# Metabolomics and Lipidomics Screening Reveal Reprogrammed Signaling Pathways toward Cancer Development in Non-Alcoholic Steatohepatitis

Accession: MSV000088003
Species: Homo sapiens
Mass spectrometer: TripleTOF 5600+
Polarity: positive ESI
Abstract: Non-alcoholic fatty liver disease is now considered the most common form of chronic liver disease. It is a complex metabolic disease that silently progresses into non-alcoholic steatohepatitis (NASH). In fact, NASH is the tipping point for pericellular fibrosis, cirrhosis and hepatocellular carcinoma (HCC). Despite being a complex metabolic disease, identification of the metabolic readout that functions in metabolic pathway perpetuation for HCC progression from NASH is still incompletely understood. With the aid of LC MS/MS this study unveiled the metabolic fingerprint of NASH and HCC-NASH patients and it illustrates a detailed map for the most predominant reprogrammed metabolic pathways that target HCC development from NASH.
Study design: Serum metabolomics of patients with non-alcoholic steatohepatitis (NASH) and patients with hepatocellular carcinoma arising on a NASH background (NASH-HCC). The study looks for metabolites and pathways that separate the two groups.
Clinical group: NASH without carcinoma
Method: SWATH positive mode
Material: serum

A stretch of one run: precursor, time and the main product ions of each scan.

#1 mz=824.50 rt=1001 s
112.8967,864|162.9585,821|184.0750,2458|431.2607,933|432.2524,935|477.2333,835|499.2312,1913|520.2744,1023|521.3373,1074|542.3146,2944|558.2980,9999|559.2946,1722|560.2901,1010|560.3204,809|566.3253,917|582.2958,2795|583.3065,821|804.5604,843|806.5692,6025|807.4260,1092|807.5613,2805|808.5546,2193|809.4606,1692|810.5994,3354|811.6245,1573|812.5975,1217|814.8817,917|818.5099,1828|819.4029,1100|820.3633,1163|820.4543,1104|821.3942,1039|822.5499,1288

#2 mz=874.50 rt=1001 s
483.2460,661|499.2312,1029|519.2976,642|521.2825,972|523.2234,810|542.3301,4580|543.3241,747|558.2982,9999|559.3033,3701|560.3047,1804|566.3308,1650|567.3047,671|582.2979,2619|583.3026,1114|602.4926,692|616.2016,787|617.1625,926|666.4877,727|678.4117,879|736.3883,669|850.6030,777|851.5267,925|853.4143,622|853.5064,622|855.3214,721|857.5241,619|859.9684,620|861.5402,1551|862.4135,934|863.4509,987|864.3717,725|866.4675,625|867.4487,627|869.4255,1143|870.4808,1039|871.4144,624

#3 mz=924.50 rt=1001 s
470.5767,610|499.2152,1189|520.2820,930|520.3437,897|542.3222,4377|543.3301,1390|544.3366,727|546.2839,1174|547.2892,1023|558.2931,9999|559.2954,2385|560.2968,1337|582.2955,1936|583.2832,906|616.1966,583|692.3751,619|754.3452,599|772.3256,785|902.4205,2394|902.9506,707|903.4102,893|905.4317,848|906.5309,567|908.2862,1323|910.4474,752|911.2913,1034|911.9863,846|913.9859,847|914.1763,565|914.5150,565|917.9496,849|920.3714,1000|920.5015,715|921.2343,756|921.4137,615|922.0176,1805

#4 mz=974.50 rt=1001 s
499.2244,948|500.2273,632|520.3426,1074|542.3220,1241|543.3281,728|558.2959,9999|559.2985,1875|560.3013,961|561.2975,670|566.3185,1197|582.2922,2597|583.3045,1138|616.2176,542|810.2121,798|842.2213,638|850.0059,727|898.1702,706|914.2518,1041|952.4630,673|954.3947,1059|954.9139,867|956.5999,868|957.5602,868|958.7667,676|959.5409,579|960.7792,676|962.1611,632|964.1803,1258|964.2580,968|964.5255,581|967.3257,582|970.5259,583|972.0370,635|972.6168,875

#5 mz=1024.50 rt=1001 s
416.2243,1116|500.2121,867|520.2746,1169|520.3403,2949|542.2891,1128|542.3376,981|543.3223,978|558.2971,9999|559.2927,3432|560.2933,1365|582.2832,1167|582.3132,1554|583.3082,2181|616.1685,958|622.2230,967|725.5565,1380|928.1954,976|958.1503,1190|998.5564,1215|1001.6295,1227|1001.8901,2839|1002.2553,1227|1002.4023,1826|1003.4236,2232|1003.6054,1421|1005.7853,1422|1008.5027,1221|1009.4586,1424|1009.5958,1018|1010.7224,1629|1013.5844,1020|1015.2665,1837|1016.9772,1022

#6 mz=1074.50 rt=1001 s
520.3227,4406|521.3467,2815|542.3344,2590|543.3354,1830|544.3367,1343|558.2983,9999|559.2991,3513|560.2999,1948|582.2960,3383|584.2792,1797|616.2462,2152|660.1478,2104|1050.9653,2124|1053.5408,1472|1053.9248,2127|1054.4659,2127|1057.7703,3195|1057.8717,2137|1059.0658,1599|1060.6300,2544|1061.4636,2135|1061.6716,6161|1062.3319,1615|1062.6918,2136|1063.6578,6991|1064.6656,3501|1067.8712,2944|1068.5481,1606|1070.5033,2143|1071.4738,2145|1071.8621,1609|1074.5083,3491

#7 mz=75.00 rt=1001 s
53.0018,1026|53.0419,707|56.0476,242|58.0658,169|59.0507,9999|60.0501,1179|60.0804,840|61.0360,2156|65.0402,348|67.9927,354|68.0486,177|69.0448,2071|70.0663,136|72.0448,229|72.0818,732|73.0692,275

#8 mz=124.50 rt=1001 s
55.0195,301|55.0544,368|56.0522,544|57.0669,356|58.0662,6557|59.0499,2409|59.0735,1588|60.0487,360|61.0648,416|65.0396,1741|69.0706,242|70.0665,364|72.0834,1118|73.0657,1686|77.0389,619|79.0542,752|80.0345,568|84.0821,530|91.0554,1333|93.0333,501|93.0572,506|105.0316,297|106.0672,480|108.0835,542|109.0131,699|113.1082,247|114.0901,623|115.0616,562|116.0743,536|117.0725,352|118.0877,9999|119.0887,585|120.0830,254|121.0321,1251|121.0975,288|122.0994,450

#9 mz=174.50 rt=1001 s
55.0554,1495|65.0399,1680|73.0656,2746|77.0406,2158|91.0554,2644|105.0704,2807|107.0493,3982|107.0866,1564|116.0636,1559|118.0645,1505|119.0872,1376|120.0820,1522|121.0291,1517|127.0573,1407|132.0812,1582|133.0679,1452|135.0444,6000|135.1058,2634|136.0458,1608|136.0927,1322|145.0655,1288|149.0252,7314|150.0285,2230|151.0988,3152|158.0998,2702|158.1547,9999|160.0760,2146|161.0970,3039|162.1134,2076|163.0400,2651|163.1227,2724|167.0744,1614|169.1122,1461|170.0946,2461|171.1048,1311|171.1509,1484

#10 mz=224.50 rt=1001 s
73.0647,2025|77.0387,2464|79.0544,1511|91.0553,2296|93.0693,2027|112.8960,1187|119.0490,3459|122.0707,1172|128.0586,1207|129.0690,1720|135.1158,1446|141.0016,2223|143.0823,1383|149.0233,9999|156.0869,1886|157.0901,1108|158.0240,1450|159.0641,3039|165.0600,2583|173.0754,1407|177.0546,1660|183.1069,1316|189.1286,2024|193.1574,2230|198.1784,1120|205.1591,6078|206.1655,1279|207.1730,1217|208.1088,1148|211.1762,1166|214.0945,1434|215.1125,1167|217.1069,1910|218.1825,1383|219.1780,1577|220.1791,1520

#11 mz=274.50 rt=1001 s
57.0708,393|69.0703,172|71.0862,139|81.0700,210|95.0873,182|107.0869,143|112.8953,150|121.0298,405|121.1016,143|133.0950,168|149.0244,9999|150.0293,1001|158.1909,509|161.0988,141|201.0506,305|205.0876,627|206.0944,149|229.2168,145|239.1579,254|249.1993,163|250.1772,157|251.2011,327|252.2711,797|253.2681,331|255.2355,165|256.3022,643|257.3039,172|258.1076,184|263.2018,267|264.2705,361|267.1853,194|269.2135,163|270.3170,6049|271.1889,149|271.3201,1229|272.3285,146

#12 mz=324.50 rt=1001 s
112.8949,629|113.0595,444|145.1018,405|149.0610,1542|199.1655,473|214.2509,696|252.2677,992|253.2726,517|264.2683,752|269.2090,494|275.2010,709|282.2799,9999|283.2843,3674|284.2880,476|285.2041,786|300.2908,763|301.1423,683|301.2871,399|302.2903,421|303.2373,402|304.2924,525|307.1859,549|307.2449,589|309.1608,590|311.1653,571|312.3222,1319|313.3322,843|314.3423,821|315.2057,492|317.1126,908|317.2089,412|320.2252,439|320.2954,1586|321.1363,459|321.2523,643|322.2606,643

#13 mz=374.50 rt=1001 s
59.0511,316|85.0284,1734|119.0490,2949|133.0997,460|135.1159,504|147.1160,295|149.0244,1067|161.1288,315|167.1054,280|173.1499,397|197.0837,465|199.9211,332|215.1805,407|237.1115,2275|247.1687,322|257.0743,346|259.1917,308|275.2021,280|313.2390,855|331.2411,273|339.2755,399|351.2217,439|352.2284,270|353.0724,395|355.0771,521|355.2286,294|357.2792,4104|358.2845,1007|359.1950,297|359.2798,423|360.1935,318|361.2358,274|365.2909,1050|366.3011,381|371.3207,718|372.3119,9999

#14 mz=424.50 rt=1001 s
59.0592,187|112.8940,233|133.1013,243|135.1153,196|147.0834,259|147.1178,225|149.1300,251|161.1329,260|187.1503,225|195.1401,347|201.1658,206|215.1805,442|221.1513,280|243.2119,338|247.1699,354|275.1989,334|321.2609,271|339.2653,970|340.2691,355|357.2775,9999|358.2829,2986|359.2807,495|375.2855,1044|376.2925,399|393.2987,209|403.1509,189|403.2472,332|405.2208,206|407.2204,409|410.3228,1417|411.3265,543|413.3489,429|415.1503,518|415.2737,741|416.1480,197|416.2933,233

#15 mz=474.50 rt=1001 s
86.0945,433|104.1059,3925|124.9994,759|147.0640,525|184.0739,9999|185.0755,746|207.0356,423|221.0852,804|257.2290,471|281.0519,518|285.2190,442|303.2368,886|320.7171,524|337.2715,2956|338.2741,619|341.0156,2043|342.0189,616|369.1191,401|371.1142,401|414.3011,467|415.2792,503|429.0890,1280|430.0864,576|431.0878,529|445.1207,2038|446.1230,995|447.1193,815|453.2318,724|455.2335,411|459.1768,512|460.2589,460|461.1561,398|462.1433,563|464.3146,2607|465.3148,617|471.2991,399

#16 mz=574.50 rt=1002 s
86.0966,236|146.9826,161|162.9575,962|184.0752,1322|337.2751,389|383.2600,170|481.2406,142|497.2019,145|499.2238,3276|500.2286,1058|501.2241,424|507.2531,303|508.2553,179|520.3491,424|521.3547,231|523.2245,1345|524.2318,345|555.1856,669|556.1883,340|556.5059,143|558.2972,9999|559.3032,3928|560.2284,161|560.2977,2091|561.3043,591|562.3265,390|563.3116,149|566.3185,1041|566.3969,167|567.3211,420|568.2712,327|568.3405,1522|569.2580,209|569.3397,633|570.2843,173|570.3525,163

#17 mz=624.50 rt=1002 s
184.0732,1205|221.0852,1798|266.9985,1066|281.0518,1328|355.0708,5844|356.0745,2196|357.0643,1393|361.2737,2539|499.2192,1704|535.1698,1444|542.3210,1483|544.3363,1198|547.2186,1627|548.2452,1133|557.1610,1340|558.2932,5414|559.2941,1677|603.2849,2118|604.0917,1089|604.2921,1836|606.2207,1372|606.2865,3967|607.2331,1027|608.2605,1232|610.1776,6830|610.3553,1030|611.1824,5634|612.1796,4775|613.1867,2234|614.1825,1269|616.1760,9999|617.1861,4067|618.2430,1100|619.2998,1030|621.2986,1075|622.1899,3884

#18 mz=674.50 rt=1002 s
184.0740,3547|282.2757,6645|283.2843,1831|300.2908,6659|341.0198,3557|342.0186,1808|355.0681,3693|429.0800,4360|431.2480,1952|499.2240,2514|534.3040,2262|542.3144,2351|558.2935,7724|559.2819,2228|582.2853,5346|583.2933,3935|601.1104,1780|616.1776,9999|617.1757,2700|618.1886,1799|650.3862,2201|651.3082,2032|651.4091,2032|654.1281,2215|654.3262,2225|656.2258,2228|658.2048,2766|658.3524,2417|659.2539,8749|660.1537,4187|660.2668,3527|661.2290,1587|664.4441,2883|665.3834,2978|666.3690,3740

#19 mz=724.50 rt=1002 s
184.0727,6596|185.0769,401|300.2869,534|338.6910,467|499.2168,486|520.3394,538|558.2922,1586|559.2933,513|560.2949,514|582.2876,1095|611.1512,401|682.4515,972|683.4451,568|685.5563,613|699.2314,428|701.3786,529|701.5533,480|702.4187,770|703.5744,9999|704.5801,3457|705.5835,1442|706.1473,410|707.3314,575|708.4504,796|710.3683,746|710.4352,384|711.4196,480|713.3530,433|713.4138,436|715.3229,433|718.1199,627|718.5373,435|719.1837,386|720.3795,608|720.4936,532|722.3491,511

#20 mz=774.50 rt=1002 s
184.0733,9999|281.0503,1477|336.6986,1496|357.2738,4531|379.1464,2021|395.1189,2007|520.2713,1863|542.3264,2279|556.1759,1329|558.2917,8857|559.2988,1943|582.2994,2358|616.1805,1870|698.2177,1323|753.3987,2163|754.4276,3283|755.4050,1640|755.5109,3630|756.5548,4162|757.3468,1378|758.2171,3562|758.5067,2351|758.5699,3303|759.2051,2259|759.2504,2430|759.5659,2522|760.2622,2863|760.5834,9452|761.2036,2602|761.5815,5219|762.6017,2247|763.4346,1556|765.0665,1559|767.4221,1561|768.5846,5063|772.5779,1575

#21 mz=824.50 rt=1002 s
184.0742,3867|415.2863,1628|431.2550,4731|432.2686,1000|433.2558,1236|499.2244,1578|518.3101,987|520.2900,1135|542.3281,5624|543.3277,3186|544.3424,1483|558.2957,9999|559.3073,3134|560.3005,1617|578.5914,980|582.2889,2580|785.4736,959|801.3312,1153|801.6287,1025|802.8727,1283|804.5782,1027|805.3903,1034|805.4811,1225|806.5694,8935|807.5748,3894|808.5885,3942|810.6053,1229|810.9468,2202|811.6273,1107|812.5059,972|814.4393,2066|815.4653,1693|819.5034,1167|820.4349,1369|820.5537,1044|822.5456,1111

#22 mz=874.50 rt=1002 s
112.8989,769|472.5774,913|479.2809,1013|483.2509,717|499.2143,834|520.2790,901|522.3275,1117|523.2260,746|532.3085,854|542.3203,5004|542.5219,862|543.3380,2226|544.3432,817|558.3000,9999|559.2999,4145|560.2911,1046|566.3230,1662|567.3386,721|582.2912,4567|583.3014,1235|601.1127,908|607.2996,912|616.1940,1330|676.4105,1148|852.5977,2027|852.9559,818|853.4622,818|856.3583,812|858.3348,823|858.4844,1161|862.4433,3474|866.0102,1362|868.4008,1500|869.2381,1031|869.4504,2184|872.5156,1094

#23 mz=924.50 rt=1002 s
499.2221,1466|520.3270,1010|522.2717,1013|542.3214,6347|543.3239,1501|544.3190,1383|546.2775,2040|547.2822,615|558.2952,9999|559.2950,3039|566.3160,973|582.2888,2739|583.2873,913|616.1843,1510|674.4115,592|676.3970,847|690.3666,906|692.3602,602|738.3712,937|851.4393,760|882.2290,779|901.5253,880|903.4259,1481|904.5579,889|905.4900,1078|906.2381,882|908.4373,994|909.3547,1283|911.2794,688|912.2764,688|914.5077,591|915.3769,596|915.5453,791|921.5248,890|921.9886,593|922.4441,594

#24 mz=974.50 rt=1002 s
470.5760,1122|499.2212,758|501.2079,798|520.2891,639|542.3283,1766|558.2903,9999|559.2956,4138|560.2888,2453|560.4905,657|566.3124,1996|567.3000,617|582.2925,3620|582.3449,669|583.3049,1398|584.3001,766|606.2769,640|618.4274,690|808.0710,901|812.9201,684|952.4542,978|952.5604,799|956.5919,1297|956.7498,735|957.4189,1357|958.5934,736|960.1387,737|960.4573,859|961.5828,617|962.5748,1229|962.8063,615|965.8900,616|967.3740,932|970.4687,864|971.3700,741|971.9298,868|972.1500,618

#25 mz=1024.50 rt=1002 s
499.2229,2126|518.2876,1433|520.3354,1269|542.3185,1660|558.2923,9999|559.2951,3562|560.2956,2152|566.3121,1506|582.2889,3918|583.2998,1914|914.8032,1665|1000.7711,1493|1001.6406,2502|1003.8835,1495|1004.3516,1994|1004.4332,2243|1004.6274,2871|1005.5027,1509|1006.4797,1498|1008.1873,2247|1008.4989,2766|1008.5800,1998|1008.8121,1761|1010.4710,2001|1011.5133,1514|1012.3478,1514|1012.5471,3669|1013.9489,2010|1016.7130,1389|1016.8552,2656|1017.4454,1511|1018.6125,1506|1019.4904,1893

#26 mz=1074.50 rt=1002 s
416.2162,1628|499.2216,1079|520.2684,1142|520.3604,1005|542.3152,2154|558.2938,9999|559.2975,2240|560.3022,1786|582.2879,4211|583.3133,1062|1050.7480,1428|1051.5150,1083|1052.9729,1634|1054.5479,1839|1055.6127,1488|1056.3148,1354|1057.6003,1023|1058.3871,1083|1058.7646,1028|1059.4207,2303|1061.6483,1631|1062.1841,1086|1062.6400,2398|1063.6735,3281|1064.7026,2187|1065.6754,2600|1067.5372,1025|1068.3604,1225|1068.5845,1089|1068.8821,1369|1070.0690,1498|1070.2399,1226|1070.5264,1030|1072.0609,1031

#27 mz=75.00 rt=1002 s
51.0262,134|53.0029,1413|53.0384,103|54.0371,138|55.0541,455|57.0582,107|58.9971,152|59.0498,9999|60.0500,709|60.0799,296|61.0274,923|61.0389,552|65.0393,763|68.0506,351|69.0449,1887|70.0658,948|72.0455,159|72.0823,842|73.0474,481

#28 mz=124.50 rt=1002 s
55.0534,383|57.0570,414|57.0730,372|58.0665,7577|58.8911,550|59.0499,3625|59.0729,2732|60.0504,619|65.0391,2070|66.0422,511|67.0525,480|69.0687,571|70.0664,607|72.0808,1551|73.0654,1382|77.0402,848|78.0366,362|79.0530,644|80.0515,370|91.0560,1086|93.0610,498|94.0482,367|100.0772,517|104.1086,490|107.0747,746|108.0780,754|109.0109,433|114.0909,1025|115.0520,524|116.0645,443|117.0608,382|118.0870,9999|119.0881,460|121.0323,1063|122.0365,571|122.0976,1295

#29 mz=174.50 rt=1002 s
55.0534,1146|65.0387,1206|73.0650,1473|77.0391,2032|83.0862,994|91.0542,1340|93.0547,1445|102.0905,962|103.0508,1157|105.0699,1163|107.0523,1174|115.0495,1658|116.0633,1322|117.0739,991|120.0826,997|121.0930,1357|128.0623,1492|130.0705,1190|131.0785,1571|133.0648,1936|135.0431,6035|135.0972,1482|146.0775,997|149.0237,3764|151.0919,948|158.0513,979|158.0923,1034|158.1531,9999|159.1594,1262|161.0627,1160|162.0995,1383|162.1241,982|163.0392,1975|163.0725,1053|170.1030,2541|172.0920,2444

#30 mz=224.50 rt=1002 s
55.0545,1281|73.0652,1977|77.0389,1552|79.0543,1257|81.0703,1162|91.0535,3348|93.0700,2285|95.0856,1416|107.0847,1094|109.1024,1065|119.0493,4531|119.0854,1086|121.0680,2329|121.0991,1464|123.1223,1387|129.0716,2134|131.0902,1113|141.0002,1443|145.1036,1131|149.0235,9999|155.0686,1952|159.0662,3264|165.0548,2272|170.0706,1115|173.1091,1329|177.0624,1200|177.1297,1357|195.1143,1144|205.1582,5852|207.1618,1233|213.1942,1248|214.2533,1494|217.1052,2023|219.1769,3021|220.1786,3784|222.1090,1165

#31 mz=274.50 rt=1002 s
56.0511,143|57.0704,452|71.0862,195|95.0858,162|112.8959,152|121.0273,323|149.0245,9999|149.0919,142|150.0266,1019|158.1931,414|161.0938,172|161.1341,143|193.0867,167|201.0474,294|205.0871,657|207.1009,151|237.1844,150|241.1763,146|250.1945,154|251.1997,149|252.1591,203|252.2704,600|253.2702,294|256.2460,140|256.3025,896|257.3125,151|258.1128,175|261.1356,152|262.1781,145|263.2050,140|264.2730,515|265.2592,221|266.1642,154|270.3178,6689|271.3224,1611|272.3246,327

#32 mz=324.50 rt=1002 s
95.0843,495|112.8954,904|114.8929,383|121.1020,435|149.0610,2213|214.2549,481|239.2365,523|252.2684,836|264.2668,764|265.2677,610|269.2137,1140|271.1919,399|275.2027,884|281.2503,447|282.2797,9999|283.1768,684|283.2838,3442|285.2100,589|293.2137,452|295.2159,420|300.2908,521|301.2132,392|302.2924,442|303.1401,423|304.3063,935|312.3269,1114|314.3453,1294|315.2292,431|315.3453,564|316.2827,730|317.1107,568|318.2773,469|320.2983,1245|321.2499,1010|321.3004,387|322.2748,674

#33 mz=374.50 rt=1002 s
85.0276,1722|117.0698,328|119.0477,2661|129.0542,371|133.0980,438|135.1120,435|147.1196,478|149.0209,1385|149.1311,395|173.1543,508|195.1364,507|197.0760,533|215.1819,382|237.1109,2246|238.1167,304|257.0726,333|259.1840,390|269.1349,339|313.2374,763|321.2589,455|335.2105,347|339.2628,371|341.0870,428|354.2646,357|355.2161,457|357.1870,332|357.2774,5532|358.2833,1511|361.2249,461|365.1584,453|365.2849,1510|366.2896,410|367.1815,364|368.1985,363|371.1848,350|372.3102,9999

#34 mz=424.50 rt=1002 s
133.1005,197|135.1149,249|147.0800,146|147.1149,262|149.1328,151|161.1321,283|163.1465,159|175.1472,217|189.1634,232|195.1377,225|201.1613,168|215.1806,487|221.1521,276|229.1938,191|243.2081,224|247.1676,256|275.1991,282|301.2155,199|321.2555,266|322.2619,178|339.2709,923|340.2753,264|357.2795,9999|358.2838,3669|359.2855,542|375.2924,1300|376.2984,426|393.3031,214|403.2504,299|404.2545,166|407.2188,167|410.3304,1936|411.3290,727|413.3489,394|415.1571,317|415.2802,572

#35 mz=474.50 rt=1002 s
86.0937,468|104.1060,3586|112.8945,417|124.9969,535|147.0643,675|184.0723,9999|185.0750,633|221.0836,627|281.0451,478|282.2770,469|295.0995,600|299.2599,470|303.2297,784|337.2691,2607|338.2754,815|341.0145,1612|342.0161,424|343.0115,475|369.1206,466|415.2833,987|429.0868,1140|430.0881,591|445.1199,1340|446.1224,874|453.2265,1263|453.3301,453|454.2421,728|456.3200,578|460.2668,413|461.2700,640|464.3050,2934|465.3225,970|469.2060,1537|470.2108,557|471.2914,432|472.2928,618

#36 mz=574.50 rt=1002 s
86.0972,289|162.9552,1179|164.9546,144|184.0736,1195|337.2741,411|499.2210,4326|500.2245,1356|501.2214,565|502.2298,129|507.2454,461|508.2542,170|520.3385,186|523.2230,1833|524.2211,529|525.2230,317|551.2334,126|555.1841,771|556.1921,180|556.5198,149|558.2942,9999|559.2030,130|559.2986,4594|560.2294,182|560.2969,2322|561.2990,752|562.3098,297|563.3264,172|564.3342,153|566.3233,1404|566.4208,137|567.3272,523|568.2651,218|568.3387,1482|569.2739,167|569.3461,534|570.2872,157

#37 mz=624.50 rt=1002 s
184.0739,972|221.0835,1817|266.9986,1575|281.0475,1119|337.2771,1069|355.0675,6567|356.0685,2632|357.0697,1402|361.2726,3200|499.2200,1245|535.1586,1202|542.3202,1528|547.2150,1244|557.1663,1681|558.2929,5869|559.2950,1465|603.0878,1523|603.2902,2705|604.3706,1131|606.2169,1501|606.2980,5444|607.2913,2499|608.2864,1161|609.3282,1072|610.1796,8129|611.1765,7065|611.2562,951|612.1782,2995|613.1891,1318|613.2882,889|614.1805,2307|616.1747,9999|617.1771,4555|619.4048,897|621.3043,1176|622.1912,3149

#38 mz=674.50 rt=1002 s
184.0750,2459|282.2784,6454|283.2807,1705|300.2851,6742|301.2913,2358|341.0143,3288|355.0677,1776|429.0893,3176|431.1001,1803|523.2293,1909|543.1372,1701|558.2921,5517|559.3019,2384|582.2931,5307|616.1777,9999|617.1760,4243|618.1888,2754|619.0818,1737|654.1331,3120|656.2299,1771|658.3318,2405|659.0741,1775|659.2578,7153|659.3836,2585|660.1602,2326|660.2548,2688|661.1614,3398|661.3650,1708|662.1519,2409|663.4344,1880|669.3074,1714|671.2806,2507

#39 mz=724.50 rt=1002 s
184.0747,6786|185.0780,486|343.0694,1179|349.1808,481|431.2586,515|499.2202,604|558.3032,1198|560.3015,498|582.3068,1136|601.1190,573|655.1307,1143|665.3671,784|682.4648,982|683.4433,772|699.2216,777|701.1259,496|701.2738,687|702.3610,872|702.5654,687|703.1959,440|703.5772,9999|704.3760,509|704.5792,6161|705.2963,510|705.4130,529|705.5258,497|705.5841,1410|706.1616,870|709.3728,876|715.3356,751|717.1384,814|717.3965,787|717.4556,474|719.4930,854|721.2209,821|722.5081,793

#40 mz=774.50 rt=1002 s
184.0733,6284|339.2775,1185|357.2772,9999|358.2824,1930|375.2829,1587|395.1270,1581|499.2357,1328|558.2945,4897|559.2963,1467|582.3042,1431|603.1085,1704|616.1745,1472|617.0721,1109|675.3012,1151|752.5970,1083|753.4174,1285|754.4058,1294|755.3657,1082|756.5472,2793|758.2169,4448|758.4000,1219|758.5627,2385|759.2266,2944|760.1951,1233|760.2407,1847|760.5833,6962|760.9028,1222|761.2159,1573|761.5934,4597|762.4238,1223|762.6072,1095|767.5607,2391|768.5779,3571|769.4682,1365|771.9512,1640|772.5690,1578
